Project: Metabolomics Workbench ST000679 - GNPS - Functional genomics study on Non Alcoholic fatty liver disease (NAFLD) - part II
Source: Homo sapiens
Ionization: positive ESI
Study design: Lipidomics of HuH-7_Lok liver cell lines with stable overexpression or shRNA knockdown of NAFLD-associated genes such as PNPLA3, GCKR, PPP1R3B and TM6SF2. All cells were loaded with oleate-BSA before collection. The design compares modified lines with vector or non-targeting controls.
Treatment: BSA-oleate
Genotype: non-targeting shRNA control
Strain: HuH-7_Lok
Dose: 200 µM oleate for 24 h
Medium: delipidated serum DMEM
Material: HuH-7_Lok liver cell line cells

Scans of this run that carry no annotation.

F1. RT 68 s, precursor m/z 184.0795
big peaks [> 40 %] at m/z 82.999, 101.008, 124.024, 143.054.
mid-size peaks [10–40 %] at m/z 125.001, 143.018.
small peaks [≤ 10 %] at m/z 60.082, 71.076, 83.047, 84.079, 86.096, 98.984, 100.051, 101.112, 111.003, 125.024, 125.106, 161.063.

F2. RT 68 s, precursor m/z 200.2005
big peaks [> 40 %] at m/z 98.976, 200.200.
mid-size peaks [10–40 %] at m/z 140.001, 159.032.
small peaks [≤ 10 %] at m/z 54.988, 57.075, 158.018, 158.996.

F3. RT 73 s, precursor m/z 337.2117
big peaks [> 40 %] at m/z 59.062, 337.211.
mid-size peaks [10–40 %] at m/z 279.098.
small peaks [≤ 10 %] at m/z 115.060, 133.066, 152.048, 254.146, 276.142.

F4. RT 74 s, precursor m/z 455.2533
big peaks [> 40 %] at m/z 455.257.
mid-size peaks [10–40 %] at m/z 59.063.
small peaks [≤ 10 %] at m/z 119.088, 156.090, 334.971, 336.186, 354.188, 384.336, 394.992, 395.144, 414.276, 420.342, 438.275, 438.350, 453.725.

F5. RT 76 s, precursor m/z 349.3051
big peaks [> 40 %] at m/z 59.063, 349.309.
mid-size peaks [10–40 %] at m/z 136.062, 137.061.
small peaks [≤ 10 %] at m/z 71.062, 71.085, 84.076, 149.024, 224.096, 242.982, 245.090, 252.995, 255.103, 266.105, 285.168, 289.216, 290.174, 290.850, 296.916, 307.975, 314.277, 331.284, 332.180, 332.281.

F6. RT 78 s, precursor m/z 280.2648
big peaks [> 40 %] at m/z 149.023, 150.026.
mid-size peaks [10–40 %] at m/z 206.089.
small peaks [≤ 10 %] at m/z 121.028, 122.032, 205.087.

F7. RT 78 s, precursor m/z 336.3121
big peaks [> 40 %] at m/z 121.095, 123.080, 137.088, 151.092, 151.102, 235.156, 275.984, 301.160.
mid-size peaks [10–40 %] at m/z 58.070, 59.062, 89.058, 193.087, 210.089, 235.090, 276.181, 294.171, 295.075, 301.228.

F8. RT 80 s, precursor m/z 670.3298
big peaks [> 40 %] at m/z 653.298, 670.325.
mid-size peaks [10–40 %] at m/z 579.224, 597.235, 635.288.
small peaks [≤ 10 %] at m/z 523.159, 525.172, 581.245.

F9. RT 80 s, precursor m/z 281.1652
big peaks [> 40 %] at m/z 149.023, 150.026, 151.028.
mid-size peaks [10–40 %] at m/z 207.090, 281.163.
small peaks [≤ 10 %] at m/z 121.029, 122.032, 123.030, 127.086, 180.068, 205.092, 206.089, 239.152, 263.233.

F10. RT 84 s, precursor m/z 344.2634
big peaks [> 40 %] at m/z 327.080, 344.259.
mid-size peaks [10–40 %] at m/z 309.284, 327.005.
small peaks [≤ 10 %] at m/z 98.983, 152.065, 153.070, 174.992, 177.092, 215.027, 228.095, 229.103, 242.981, 250.998, 251.055, 255.212, 291.270, 309.164, 327.171, 327.202, 327.224, 327.286.

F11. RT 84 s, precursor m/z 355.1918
big peaks [> 40 %] at m/z 221.118.
mid-size peaks [10–40 %] at m/z 59.063, 71.051, 133.061, 136.061, 149.021, 159.122, 229.042, 250.102, 355.187.
small peaks [≤ 10 %] at m/z 88.113, 105.073, 151.075, 166.073, 175.112, 188.119, 242.104, 279.152, 295.036.

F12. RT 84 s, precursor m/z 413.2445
big peaks [> 40 %] at m/z 59.062.
mid-size peaks [10–40 %] at m/z 133.066, 279.131, 301.143.
small peaks [≤ 10 %] at m/z 88.116, 105.075, 133.055, 189.008, 211.148, 292.936, 292.982, 396.251, 396.388.

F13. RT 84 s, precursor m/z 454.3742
big peaks [> 40 %] at m/z 437.344, 454.377.
mid-size peaks [10–40 %] at m/z 133.084, 283.176, 413.269.
small peaks [≤ 10 %] at m/z 85.102, 88.112, 89.059, 100.110, 177.111, 199.200, 239.150, 243.228, 293.185, 301.135, 383.338, 401.332, 437.235.

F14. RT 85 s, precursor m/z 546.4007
big peaks [> 40 %] at m/z 546.397.
mid-size peaks [10–40 %] at m/z 184.073, 529.373.
small peaks [≤ 10 %] at m/z 89.060, 121.064, 133.087, 147.077, 165.091, 177.111, 247.205, 253.145, 291.231, 315.184, 335.263, 359.204, 403.234, 485.343, 528.342, 529.278.

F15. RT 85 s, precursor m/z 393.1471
big peaks [> 40 %] at m/z 393.145.
mid-size peaks [10–40 %] at m/z 149.024, 150.028.
small peaks [≤ 10 %] at m/z 57.070, 151.021, 251.192, 263.152, 292.219, 333.181, 333.200, 351.191, 376.212.

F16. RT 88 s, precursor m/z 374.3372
big peaks [> 40 %] at m/z 59.062, 374.337.
mid-size peaks [10–40 %] at m/z 129.090, 159.116, 273.181, 339.182, 339.296.
small peaks [≤ 10 %] at m/z 57.076, 60.063, 60.079, 60.087, 88.113, 98.986, 112.078, 117.063, 119.018, 137.101, 141.092, 149.019, 160.123, 191.180, 204.140, 222.118, 223.125, 251.192, 311.213, 315.157, 329.211, 333.185, 357.250, 357.291.

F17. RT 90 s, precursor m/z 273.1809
big peaks [> 40 %] at m/z 256.225.
mid-size peaks [10–40 %] at m/z 214.137, 255.186, 256.264.
small peaks [≤ 10 %] at m/z 59.065, 83.084, 85.101, 100.113, 118.088, 142.080, 165.161, 171.107, 213.167, 214.021, 220.218, 254.934, 256.125, 256.133, 256.153, 256.192.

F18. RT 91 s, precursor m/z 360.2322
big peaks [> 40 %] at m/z 163.074, 360.227.
mid-size peaks [10–40 %] at m/z 91.053, 105.035, 207.115, 268.295, 301.142, 325.234, 343.161.
small peaks [≤ 10 %] at m/z 59.065, 88.106, 117.071, 119.087, 129.067, 135.116, 136.106, 163.147, 196.944, 197.112, 214.955, 240.275, 240.987, 277.139, 301.178, 301.211, 302.146, 315.181, 319.218, 325.171, 325.267, 343.229, 343.293.

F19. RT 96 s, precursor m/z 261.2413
big peaks [> 40 %] at m/z 98.975.
mid-size peaks [10–40 %] at m/z 99.984, 107.073, 109.030, 141.005, 141.038, 143.062, 158.992, 159.037, 160.014, 160.036, 200.980, 201.031, 201.067, 201.095, 261.243.
small peaks [≤ 10 %] at m/z 57.071, 59.064, 82.999, 139.993, 139.999, 141.015, 141.045, 159.996, 207.007, 213.141.

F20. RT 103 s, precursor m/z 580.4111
big peaks [> 40 %] at m/z 522.356.
mid-size peaks [10–40 %] at m/z 184.072, 301.142, 302.142, 302.306.
small peaks [≤ 10 %] at m/z 283.280, 284.295, 504.348.

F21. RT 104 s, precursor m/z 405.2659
big peaks [> 40 %] at m/z 127.112, 149.022.
mid-size peaks [10–40 %] at m/z 109.100, 370.274, 388.228, 388.323.
small peaks [≤ 10 %] at m/z 57.072, 59.065, 118.033, 129.051, 166.083, 167.031, 261.078, 261.140, 282.176, 282.188, 296.686, 345.085, 387.306, 388.182, 388.198.

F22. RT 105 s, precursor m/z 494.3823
big peaks [> 40 %] at m/z 88.113.
mid-size peaks [10–40 %] at m/z 435.283, 476.254, 477.277.
small peaks [≤ 10 %] at m/z 88.080, 133.087, 163.018, 283.160, 283.173, 295.226, 339.278, 434.243, 434.275, 435.256, 436.334, 459.274, 476.217, 476.337, 477.325.

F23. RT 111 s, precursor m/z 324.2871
big peaks [> 40 %] at m/z 149.022, 279.158, 324.287.
mid-size peaks [10–40 %] at m/z 205.086.
small peaks [≤ 10 %] at m/z 112.050, 181.057, 201.041, 223.107, 279.088, 279.104, 282.999, 289.164, 289.252, 306.167, 306.243, 307.189, 307.268.

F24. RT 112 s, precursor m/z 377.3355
big peaks [> 40 %] at m/z 256.965.
mid-size peaks [10–40 %] at m/z 59.063, 217.055, 235.072, 261.041, 317.025, 319.195.
small peaks [≤ 10 %] at m/z 98.976, 99.085, 113.028, 149.019, 151.087, 160.983, 197.089, 257.965, 294.166, 294.189, 321.071, 321.116, 336.018, 342.318.

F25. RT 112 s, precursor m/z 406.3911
big peaks [> 40 %] at m/z 88.112, 332.199.
mid-size peaks [10–40 %] at m/z 128.118, 201.048, 223.062, 263.087, 279.156, 389.234, 389.335.
small peaks [≤ 10 %] at m/z 59.060, 100.114, 207.038, 212.112, 229.141, 285.971, 346.032, 365.099.

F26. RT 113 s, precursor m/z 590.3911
big peaks [> 40 %] at m/z 493.414, 510.439.
mid-size peaks [10–40 %] at m/z 473.257, 532.337.
small peaks [≤ 10 %] at m/z 59.061, 89.062, 133.084, 177.110, 283.180, 291.154, 291.236, 299.294, 312.246, 383.223, 397.182, 397.200, 427.309, 443.222, 447.259, 473.286, 541.335, 555.333, 573.358, 573.400.

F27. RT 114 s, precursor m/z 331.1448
big peaks [> 40 %] at m/z 220.124, 235.148.
mid-size peaks [10–40 %] at m/z 149.023, 205.096, 313.129, 314.147, 331.146.
small peaks [≤ 10 %] at m/z 59.062, 91.053, 92.057, 98.984, 150.027, 193.103, 206.087, 206.101, 210.962, 223.145, 237.166, 314.237, 314.305.

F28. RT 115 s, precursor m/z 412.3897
big peaks [> 40 %] at m/z 412.391.
mid-size peaks [10–40 %] at m/z 59.063.
small peaks [≤ 10 %] at m/z 59.088, 83.087, 88.112, 88.119, 100.113, 183.099, 183.105, 210.132, 293.178, 395.317.

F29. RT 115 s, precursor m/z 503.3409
big peaks [> 40 %] at m/z 503.335.
mid-size peaks [10–40 %] at m/z 122.072, 382.281, 460.253.
small peaks [≤ 10 %] at m/z 59.065, 88.111, 126.038, 133.066, 171.117, 195.007, 313.109, 313.117, 323.224, 340.284, 340.300, 359.203, 359.226, 406.370, 423.384, 441.217, 442.233, 443.230, 447.173, 447.196, 458.785, 459.162, 459.245, 485.357, 486.349.

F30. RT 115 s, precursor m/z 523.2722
big peaks [> 40 %] at m/z 523.272.
mid-size peaks [10–40 %] at m/z 59.063, 184.072, 505.350.
small peaks [≤ 10 %] at m/z 86.097, 104.102, 105.110, 117.105, 185.077, 419.190, 429.259, 463.183, 463.306, 521.691.

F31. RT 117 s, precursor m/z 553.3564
big peaks [> 40 %] at m/z 553.357.
mid-size peaks [10–40 %] at m/z 122.071, 432.293.
small peaks [≤ 10 %] at m/z 88.113, 126.035, 535.330, 536.303, 551.590.

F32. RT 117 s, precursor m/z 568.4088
big peaks [> 40 %] at m/z 510.356.
mid-size peaks [10–40 %] at m/z 184.073, 568.409.
small peaks [≤ 10 %] at m/z 492.347.

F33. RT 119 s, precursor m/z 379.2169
big peaks [> 40 %] at m/z 319.193.
mid-size peaks [10–40 %] at m/z 232.077, 250.086.
small peaks [≤ 10 %] at m/z 59.064, 100.110, 101.113, 204.089, 214.960, 258.962, 296.160, 296.967, 301.180, 320.190, 337.205, 344.220, 362.196, 379.213.

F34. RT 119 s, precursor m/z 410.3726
big peaks [> 40 %] at m/z 410.375.
mid-size peaks [10–40 %] at m/z 59.063.
small peaks [≤ 10 %] at m/z 127.035, 132.138, 149.021, 150.025, 151.024, 268.133, 283.268, 309.159, 309.175, 323.198, 323.222, 327.081, 332.161, 350.260, 351.239, 386.405, 392.172, 393.337.

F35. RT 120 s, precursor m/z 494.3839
big peaks [> 40 %] at m/z 494.379.
mid-size peaks [10–40 %] at m/z 88.112.
small peaks [≤ 10 %] at m/z 104.107, 119.086, 125.002, 167.997, 184.075, 184.095, 185.075, 280.110, 283.176, 322.046, 353.304, 434.152, 434.181, 434.246, 459.366, 476.229, 476.248, 477.271, 477.375.

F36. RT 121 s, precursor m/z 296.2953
big peaks [> 40 %] at m/z 149.023.
mid-size peaks [10–40 %] at m/z 205.086, 279.160.
small peaks [≤ 10 %] at m/z 121.029, 296.295.

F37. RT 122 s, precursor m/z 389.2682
big peaks [> 40 %] at m/z 149.023, 389.273.
mid-size peaks [10–40 %] at m/z 167.032, 279.158, 307.187, 372.309.
small peaks [≤ 10 %] at m/z 59.062, 69.073, 89.059, 111.099, 120.084, 129.054, 130.054, 133.092, 261.143, 263.006, 307.202, 345.021, 354.319, 372.221, 372.237.

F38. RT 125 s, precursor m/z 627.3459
big peaks [> 40 %] at m/z 627.341.
mid-size peaks [10–40 %] at m/z 97.077.
small peaks [≤ 10 %] at m/z 301.141, 349.065, 432.140, 567.176, 567.275, 609.350, 610.287.

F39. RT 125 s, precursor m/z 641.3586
big peaks [> 40 %] at m/z 111.092, 641.360.
small peaks [≤ 10 %] at m/z 59.066, 109.084, 313.211, 363.290, 483.191, 531.269, 579.151.

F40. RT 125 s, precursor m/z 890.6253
big peaks [> 40 %] at m/z 360.363.
mid-size peaks [10–40 %] at m/z 890.629.
small peaks [≤ 10 %] at m/z 872.579.
